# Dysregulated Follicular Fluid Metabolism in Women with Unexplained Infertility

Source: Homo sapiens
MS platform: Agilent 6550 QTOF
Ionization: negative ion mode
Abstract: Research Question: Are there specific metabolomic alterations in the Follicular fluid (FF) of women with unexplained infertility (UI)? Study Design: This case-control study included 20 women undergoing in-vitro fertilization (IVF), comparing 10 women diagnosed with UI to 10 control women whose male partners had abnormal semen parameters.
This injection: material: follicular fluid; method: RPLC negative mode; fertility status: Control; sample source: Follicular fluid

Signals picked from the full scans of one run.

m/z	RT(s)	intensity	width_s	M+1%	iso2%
919.008	1005	3.5e3	184	-	-
867.009	1005	3.5e3	260	-	-
895.008	1005	3.4e3	208	-	-
829.628	1005	3.4e3	40	-	-
174.994	1005	3.3e3	27	-	-
877.010	1005	3.1e3	290	-	-
132.987	1005	2.9e3	288	-	-
855.644	1005	2.8e3	19	-	-
765.549	1005	2.7e3	39	-	-
687.532	1009	4.6e3	43	-	-
745.538	1009	3.6e3	39	-	-
157.859	1013	4.3e3	52	-	-
200.800	1013	3.1e3	341	-	-
159.003	1013	3.1e3	18	-	-
230.877	1017	5.4e3	119	-	-
196.806	1017	5.3e3	344	-	-
612.250	1017	5.2e3	21	34	69
220.849	1017	4.8e3	82	-	-
141.864	1017	4.6e3	105	-	-
186.870	1017	4.1e3	73	-	-
602.290	1017	3.9e3	18	-	-
544.309	1017	3.6e3	18	-	-
205.834	1017	3.3e3	47	-	-
283.257	1017	3.1e3	18	-	-
620.318	1017	3.0e3	15	-	-
218.025	1017	3.0e3	24	-	-
582.307	1017	2.9e3	14	-	-
478.285	1017	2.7e3	21	-	-
626.302	1017	2.6e3	11	-	-
608.307	1017	2.6e3	14	-	-
143.861	1017	2.5e3	36	-	-
612.319	1017	2.5e3	14	-	-
494.316	1017	2.5e3	14	-	-
279.226	1017	2.5e3	14	-	-
466.320	1017	2.4e3	14	-	-
233.857	1017	2.4e3	25	-	-
600.279	1017	2.3e3	14	-	-
271.829	1017	2.2e3	30	-	-
604.299	1017	2.2e3	14	-	-
452.268	1017	2.1e3	17	-	-
